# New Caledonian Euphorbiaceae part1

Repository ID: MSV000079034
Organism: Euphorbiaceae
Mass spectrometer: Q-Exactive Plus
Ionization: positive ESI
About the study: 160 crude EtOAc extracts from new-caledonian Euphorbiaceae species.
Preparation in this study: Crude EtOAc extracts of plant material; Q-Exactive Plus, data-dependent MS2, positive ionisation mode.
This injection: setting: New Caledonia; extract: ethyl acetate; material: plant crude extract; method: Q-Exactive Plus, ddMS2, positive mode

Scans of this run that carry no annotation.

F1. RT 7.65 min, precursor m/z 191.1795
55.0549 52
69.0705 208
81.0705 123
83.0860 131
93.0703 198
95.0859 612
97.1016 97
107.0859 367
109.1015 344
121.1014 677
123.1169 63
133.1015 65
135.0805 58
135.1169 570
149.1327 166
163.1115 34
173.0961 52
191.1795 999

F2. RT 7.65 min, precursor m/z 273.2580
69.0705 415
81.0704 735
93.0703 337
95.0859 999
107.0858 520
109.1014 801
121.1014 440
123.1169 436
135.1169 348
137.1325 199
147.1167 224
149.1325 760
161.1325 260
163.1481 814
175.1481 193
177.1637 225
217.1952 201
273.2573 345

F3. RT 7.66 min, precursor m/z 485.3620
81.0704 329
95.0859 844
107.0857 303
109.1014 458
119.0857 351
121.1013 361
123.1169 282
133.1012 261
135.1168 292
137.1326 237
159.1167 366
161.1323 317
173.1324 329
279.1583 341
341.2834 460
407.3312 402
425.3419 815
485.3635 999

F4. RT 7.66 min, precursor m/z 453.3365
69.0706 85
81.0705 126
95.0859 210
107.0859 112
109.1015 170
119.0859 93
121.1014 148
123.1172 97
133.1013 90
135.1167 99
137.1324 117
159.1171 86
297.1852 88
315.1949 98
369.3149 115
407.3318 100
435.3265 153
453.3371 999

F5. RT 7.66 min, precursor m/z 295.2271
55.0549 57
57.0706 46
69.0705 95
79.0547 47
81.0704 67
83.0860 119
95.0860 59
97.0652 62
97.1016 135
113.0600 42
123.0807 44
125.0599 999
139.0755 155
143.0703 84
151.0754 385
153.0910 53
277.2162 376
295.2268 168

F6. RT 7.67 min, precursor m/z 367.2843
55.0186 256
55.0550 487
57.0706 317
67.0549 598
69.0705 959
71.0862 187
79.0548 226
81.0704 988
83.0860 779
93.0704 443
95.0859 999
97.1016 660
107.0859 335
109.1015 424
121.1014 625
123.1171 213
135.1169 514
149.1325 175

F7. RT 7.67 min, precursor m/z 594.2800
433.2400 22
447.2141 30
460.2249 105
461.2311 139
462.2371 54
492.2526 27
505.2187 43
533.2551 999
534.2581 618
535.2617 54
564.2380 20
594.2791 213

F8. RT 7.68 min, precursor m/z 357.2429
69.0705 72
79.0546 64
81.0704 101
91.0546 409
95.0858 83
97.0650 80
105.0701 108
113.0598 146
117.0699 162
119.0856 59
125.0597 999
131.0855 282
139.0752 161
143.0701 154
145.1009 66
151.0752 425
339.2316 356
357.2423 135

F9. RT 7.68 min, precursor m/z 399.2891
69.0704 265
81.0703 357
95.0858 637
107.0857 350
109.1014 352
121.1013 266
123.1169 280
133.1010 225
135.1167 240
137.1322 288
149.1324 236
159.1167 237
183.1168 299
243.1377 999
297.2572 575
321.2573 240
353.2839 456
381.2777 941

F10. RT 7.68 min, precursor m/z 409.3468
69.0705 650
81.0703 623
95.0859 999
107.0859 556
109.1014 745
119.0857 300
121.1013 592
133.1012 400
135.1168 395
147.1166 325
149.1324 662
161.1324 328
163.1480 582
175.1481 634
177.1638 400
187.1482 349
189.1638 512
203.1794 412

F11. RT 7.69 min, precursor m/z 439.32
69.0704 173
81.0703 643
95.0858 999
107.0857 213
109.1013 531
119.0856 152
121.1012 213
123.1168 453
133.1010 169
135.1165 168
137.1323 782
147.1166 155
149.1322 152
191.1790 165
201.1635 157
203.1791 329
213.1637 200
439.3175 467

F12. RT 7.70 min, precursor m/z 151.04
67.0549 33
68.9976 19
95.0495 26
95.0859 13
111.0793 20
132.1021 22
135.1041 44
151.0390 999

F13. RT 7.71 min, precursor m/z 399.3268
69.0706 440
81.0705 542
95.0860 999
107.0860 471
109.1016 785
121.1015 587
123.1171 439
133.1013 353
135.1171 378
137.1327 344
147.1169 331
149.1328 339
159.1171 282
161.1329 334
203.1800 282
243.1380 395
297.2587 286
315.2688 313

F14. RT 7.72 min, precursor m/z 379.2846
57.0706 31
91.0546 33
93.0703 209
95.0495 36
105.0702 56
107.0858 434
109.1016 37
119.0857 43
121.0650 127
123.0442 44
133.1013 499
135.1169 212
137.0598 34
151.1120 37
161.0961 513
179.1067 999
180.1102 51
197.1171 43

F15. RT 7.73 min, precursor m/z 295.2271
55.0549 85
57.0706 97
67.0548 68
69.0705 221
71.0861 77
72.0450 75
81.0704 130
83.0860 178
93.0703 76
95.0859 133
97.1017 164
125.0599 999
139.0754 191
143.0703 108
151.0755 425
153.0911 59
277.2162 457
295.2253 175

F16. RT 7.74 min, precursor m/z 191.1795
55.0550 48
69.0705 220
79.0546 32
81.0704 85
83.0860 113
93.0703 174
95.0860 593
96.0893 30
97.1016 86
107.0859 304
109.1015 259
111.1169 29
121.1014 617
122.1047 33
123.1170 52
135.1169 504
149.1326 122
191.1795 999

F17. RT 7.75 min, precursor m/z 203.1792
55.0549 65
69.0704 98
81.0703 104
83.0860 50
91.0544 51
93.0703 68
95.0858 296
105.0701 239
107.0857 185
109.1013 276
119.0856 384
121.1013 120
133.1011 617
147.1166 579
161.1323 296
174.1401 55
175.1479 84
203.1792 999

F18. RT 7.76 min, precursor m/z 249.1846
55.0549 85
63.9483 50
93.0702 45
95.0859 142
105.0702 46
107.0858 128
109.1014 115
119.0856 160
121.1012 84
133.1011 223
135.1165 54
147.1168 195
153.0910 66
161.1324 94
167.1067 73
202.1669 88
203.1794 999
204.1827 84

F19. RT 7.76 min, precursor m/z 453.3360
81.0703 523
95.0859 999
107.0857 529
109.1014 641
119.0857 478
121.1013 462
123.1168 394
133.1010 463
135.1167 419
147.1169 456
163.0754 479
175.1482 574
189.1636 563
191.1792 459
203.1792 672
297.1855 561
435.3255 959
453.3349 508

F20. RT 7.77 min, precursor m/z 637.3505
245.0469 145
262.0850 145
271.0732 106
273.0899 89
276.0653 187
287.0562 91
304.0962 999
305.1029 320
489.2325 115
491.2433 271
493.2612 148
505.2625 102
507.2777 374
509.2933 592
510.2953 95
533.2683 124
553.2794 124
573.3074 144

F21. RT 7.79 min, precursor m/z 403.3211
55.0550 191
67.0549 405
69.0705 422
81.0704 674
83.0861 334
95.0496 549
95.0859 712
97.1015 248
109.1015 464
121.1014 196
123.0443 755
123.1170 212
135.0805 171
137.0596 209
141.0547 495
283.2633 199
385.3104 357
403.3209 999

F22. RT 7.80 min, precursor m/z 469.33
69.0707 346
81.0706 433
83.0863 331
95.0862 573
107.0862 338
109.1018 393
119.0862 355
121.1018 357
135.0444 554
147.1172 293
173.0966 430
175.1121 344
187.1485 290
215.1436 795
233.1540 340
405.3171 285
409.3112 293
451.3214 999

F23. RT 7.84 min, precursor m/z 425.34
69.0709 455
81.0709 442
93.0709 257
95.0865 999
107.0865 533
109.1022 915
119.0865 580
121.1021 856
123.1178 439
133.1021 591
135.1178 666
147.1178 417
149.1335 536
161.1336 378
191.1806 549
203.1808 260
217.1965 268
383.3336 510

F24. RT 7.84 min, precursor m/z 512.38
69.0704 25
81.0704 26
89.0605 28
93.0708 38
95.0862 32
99.0444 22
121.0655 729
122.0687 32
346.3118 983
347.3153 137
374.3071 65
392.3181 36
426.3386 35
466.3699 999
467.3737 222
484.3801 23
494.3661 44
512.3801 97

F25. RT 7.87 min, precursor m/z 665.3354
95.0864 46
459.2195 48
460.2263 53
461.2329 106
473.2343 60
487.2515 38
515.2446 30
517.2631 33
533.2560 813
534.2587 136
565.2844 31
575.2668 41
593.2776 999
594.2804 177
605.3137 800
606.3174 155
633.3069 38
665.3334 188

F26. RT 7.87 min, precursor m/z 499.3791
63.8912 420
81.0704 459
93.0702 315
95.0859 999
105.0699 320
107.0859 539
109.1014 751
119.0858 603
121.1013 628
123.1168 314
133.1011 479
135.1170 401
147.1167 366
159.1166 418
187.1482 307
201.1638 355
203.1795 375
215.1799 338

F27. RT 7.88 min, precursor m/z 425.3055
69.0705 456
81.0704 587
83.0859 240
95.0860 999
107.0858 446
109.1014 876
119.0857 354
121.1013 530
123.1170 582
133.1013 359
135.1169 448
137.1325 391
147.1167 262
149.1325 331
161.1324 225
203.1066 240
365.2831 304
383.3311 454

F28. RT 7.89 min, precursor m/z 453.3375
69.0706 351
81.0705 506
83.0861 256
93.0705 248
95.0861 999
107.0861 528
109.1017 635
119.0861 334
121.1017 593
123.1172 400
133.1016 399
135.1170 324
147.1172 303
149.1326 235
159.1168 288
161.1329 297
435.3250 221
453.3366 459

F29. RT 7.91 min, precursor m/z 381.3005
55.0550 455
57.0707 490
67.0549 599
69.0706 863
71.0862 290
79.0549 169
81.0705 844
83.0861 772
85.1018 175
93.0704 360
95.0860 999
97.1016 517
107.0859 274
109.1015 513
121.1014 467
123.1170 179
135.1170 380
149.1325 172

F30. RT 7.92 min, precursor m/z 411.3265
69.0705 147
81.0704 182
95.0860 317
107.0859 169
109.1015 173
121.1014 341
123.1171 141
133.1013 105
135.1169 131
137.1326 218
147.1169 122
159.1169 124
161.1326 179
187.1120 110
255.1745 134
273.1854 184
393.3152 483
411.3259 999

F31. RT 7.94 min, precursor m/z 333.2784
55.0549 57
57.0705 75
67.0547 51
69.0703 150
71.0859 49
79.0545 66
81.0702 101
83.0859 103
95.0857 97
97.0649 88
97.1014 85
109.1012 60
125.0596 999
137.0958 81
139.0750 152
143.0699 103
151.0751 150
333.2786 74

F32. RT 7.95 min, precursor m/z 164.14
72.9377 145
90.9481 59
99.9483 14
107.0857 15
113.9639 571
115.9432 14
122.0714 15
131.9743 133
133.9536 12
135.1041 13
154.9903 12
164.1433 999

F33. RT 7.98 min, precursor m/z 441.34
55.0550 326
57.0707 393
69.0706 570
81.0705 541
83.0861 428
95.0861 978
97.1017 429
107.0860 513
109.1016 999
119.0858 266
121.1015 578
123.1171 349
133.1013 414
135.1172 469
147.1170 285
149.1326 317
203.1799 270
441.3347 285

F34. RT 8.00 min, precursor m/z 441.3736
55.0551 231
69.0706 436
81.0706 471
83.0863 316
93.0704 265
95.0862 999
97.1018 343
107.0860 523
109.1017 981
119.0860 220
121.1016 630
123.1173 371
133.1015 317
135.1171 453
137.1329 199
147.1171 272
149.1329 296
203.1801 226

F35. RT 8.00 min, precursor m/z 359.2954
55.0549 50
67.0548 103
69.0705 88
81.0704 194
83.0861 91
95.0859 227
97.1015 76
109.1014 128
121.1016 49
125.0598 624
137.0595 66
137.0961 56
139.0753 168
143.0700 69
151.0754 95
153.0910 50
341.2830 67
359.2945 999

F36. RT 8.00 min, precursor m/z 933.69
477.3342 885
478.3376 999
479.3409 245

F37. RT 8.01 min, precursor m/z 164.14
54.0346 8
72.9378 114
81.0452 9
90.9482 38
99.9484 11
107.0860 13
113.9641 413
115.9433 9
122.0718 12
131.9745 95
133.9536 10
135.1045 11
154.9901 8
164.1436 999

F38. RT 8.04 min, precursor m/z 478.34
63.8999 24
63.9037 18
69.0704 10
81.0703 23
83.0859 10
93.0703 14
95.0860 17
107.0857 9
109.1014 10
121.1015 12
478.3379 999

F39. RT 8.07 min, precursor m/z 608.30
63.9207 36
433.2400 29
447.2164 40
459.2155 33
460.2240 139
461.2318 222
462.2372 106
473.2338 44
474.2380 41
488.2543 29
505.2167 39
547.2706 999
548.2739 831
549.2766 93
575.2655 33
576.2686 37
580.3027 29
608.2949 494

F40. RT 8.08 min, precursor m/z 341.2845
57.0706 45
69.0704 61
81.0704 39
95.0860 62
97.1016 49
109.1015 114
123.1170 40
125.1328 41
137.0961 121
163.1117 43
177.1268 39
189.1277 60
203.1431 474
204.1463 34
217.1589 72
231.1740 39
245.1901 81
341.2841 999

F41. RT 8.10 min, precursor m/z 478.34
69.0704 9
95.0859 11
478.3373 999

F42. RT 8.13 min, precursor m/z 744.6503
57.0706 101
60.0451 744
67.0549 111
69.0705 125
71.0861 103
74.0606 999
81.0704 190
83.0861 105
89.0602 115
95.0859 191
107.0859 102
109.1016 110
135.1166 95
280.2634 233
298.2743 166
708.6303 223
726.6395 116
744.6525 107

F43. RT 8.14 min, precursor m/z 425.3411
69.0705 311
81.0703 416
93.0703 261
95.0859 882
107.0858 971
109.1014 999
119.0857 260
121.1013 749
123.1170 365
133.1012 310
135.1168 395
147.1167 267
149.1324 617
153.0909 570
161.1323 371
175.1479 358
229.1950 270
231.2105 611

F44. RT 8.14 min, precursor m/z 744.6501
57.0706 96
60.0451 769
67.0548 97
69.0705 110
71.0861 100
74.0606 999
81.0704 217
83.0860 105
93.0703 92
95.0859 218
109.1014 128
119.0857 92
121.1013 102
133.1012 99
280.2633 185
298.2739 145
708.6293 138
709.6308 120

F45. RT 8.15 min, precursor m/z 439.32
69.0706 459
81.0704 664
95.0860 999
107.0859 521
109.1015 733
119.0858 368
121.1015 662
123.1172 415
133.1014 387
135.1170 390
137.1328 296
147.1169 335
159.1167 274
161.1326 261
203.1794 420
241.1590 253
283.1694 270
439.3177 570

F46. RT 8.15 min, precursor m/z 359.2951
67.0549 151
69.0705 112
81.0704 236
83.0861 105
95.0860 258
97.1016 77
109.1015 146
113.0600 64
123.1172 58
125.0599 800
139.0755 190
143.0704 89
151.0754 104
153.0911 73
179.1065 62
193.1224 58
341.2846 66
359.2946 999

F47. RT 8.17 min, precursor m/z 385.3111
69.0705 235
81.0704 429
91.0548 222
93.0702 203
95.0860 871
107.0858 546
109.1015 839
119.0857 275
121.1014 999
123.1169 354
125.0598 616
133.1012 357
135.1169 389
137.1324 248
147.1169 342
149.1324 198
151.0754 269
161.1326 361

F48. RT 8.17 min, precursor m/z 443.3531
81.0705 232
95.0861 839
107.0860 366
109.1017 999
121.1016 728
123.1173 419
133.1018 226
135.1170 429
137.1326 189
147.1170 358
149.1330 344
161.1328 391
163.1490 247
175.1484 298
187.1487 221
205.1597 261
205.1953 229
231.2111 421

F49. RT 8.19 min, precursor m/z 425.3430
69.0705 272
81.0705 476
93.0705 220
95.0861 999
107.0860 458
109.1016 703
119.0859 254
121.1015 607
123.1171 434
133.1014 256
135.1170 366
137.1327 236
147.1172 306
149.1327 335
161.1327 247
173.1329 181
175.1484 336
425.3426 286

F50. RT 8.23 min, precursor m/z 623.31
434.2426 30
460.2217 63
461.2294 132
462.2366 168
463.2415 28
474.2379 51
488.2550 27
506.2231 31
534.2552 140
535.2584 42
548.2754 25
561.2896 66
562.2901 999
563.2930 345
576.2692 29
594.2770 100
595.2809 35
623.3141 162

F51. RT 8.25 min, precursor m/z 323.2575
55.0551 67
57.0707 117
64.0197 116
67.0550 64
69.0706 199
79.0549 65
81.0705 125
83.0862 151
95.0861 141
97.0651 69
97.1017 115
109.1017 102
125.0601 999
139.0756 170
143.0706 121
151.0757 409
305.2480 424
323.2593 137

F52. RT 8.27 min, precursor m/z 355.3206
55.0549 385
57.0705 494
67.0548 199
69.0704 389
71.0861 334
73.0653 999
81.0703 425
83.0860 441
85.1015 183
93.0704 133
95.0859 482
97.1015 288
107.0855 144
109.1015 301
121.1012 172
123.1168 176
135.1167 223
149.1323 123

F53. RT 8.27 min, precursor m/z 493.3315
57.0706 120
64.0468 137
67.0548 401
69.0704 154
81.0704 230
83.0860 149
93.0702 126
95.0858 250
109.1013 375
121.1011 125
123.0441 181
125.0597 485
135.0439 999
149.0594 133
161.0595 413
163.0753 129
175.0753 215
493.3272 627

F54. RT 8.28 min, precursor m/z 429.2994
68.9977 164
69.0704 137
81.0703 237
83.0860 144
91.0546 999
95.0859 308
105.0701 288
109.1014 148
111.0442 372
117.0699 376
123.0441 506
131.0856 475
139.0388 529
145.1010 160
149.0598 176
165.0908 310
311.2941 173
369.3150 195

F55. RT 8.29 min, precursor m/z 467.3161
63.9755 176
67.0548 210
69.0705 147
81.0703 329
93.0702 130
95.0858 280
109.1014 283
121.1012 158
123.0442 446
125.0597 879
135.0440 999
137.0596 159
139.0753 210
149.0598 169
151.0755 154
163.0753 209
175.0751 145
467.3098 395

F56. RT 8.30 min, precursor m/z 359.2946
55.0549 50
67.0548 111
69.0704 85
81.0703 158
83.0860 86
95.0858 188
97.1014 57
109.1013 124
121.1011 47
123.1169 56
125.0597 556
139.0752 136
143.0700 80
151.0753 75
153.0908 62
193.1219 47
341.2838 68
359.2940 999

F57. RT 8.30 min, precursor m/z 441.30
69.0705 263
81.0704 336
83.0862 158
93.0702 148
95.0859 999
96.0891 224
107.0858 272
109.1015 653
119.0857 140
121.1015 415
123.1170 254
133.1014 201
135.1169 254
137.1328 180
147.1172 147
149.1327 169
191.1793 209
422.3503 228

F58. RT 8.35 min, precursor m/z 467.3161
67.0549 118
69.0705 102
81.0704 182
95.0859 214
109.1015 174
113.0599 90
123.0442 411
125.0598 935
135.0441 999
137.0598 162
139.0752 188
143.0702 103
149.0597 158
151.0753 140
161.0598 93
163.0753 184
175.0752 131
467.3137 504

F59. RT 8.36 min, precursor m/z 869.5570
69.0698 24
459.2183 119
460.2244 62
461.2315 27
492.2512 30
505.2236 23
519.2401 48
520.2405 27
532.2474 31
533.2555 946
534.2589 185
577.2431 21
592.2684 276
593.2766 999
594.2795 197

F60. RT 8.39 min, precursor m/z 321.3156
55.0550 386
57.0706 358
67.0549 341
69.0705 999
71.0861 224
81.0704 638
83.0861 829
85.1017 133
93.0703 146
95.0860 727
97.1016 739
107.0859 135
109.1015 422
111.1171 257
121.1014 248
123.1170 184
135.1169 253
149.1325 118
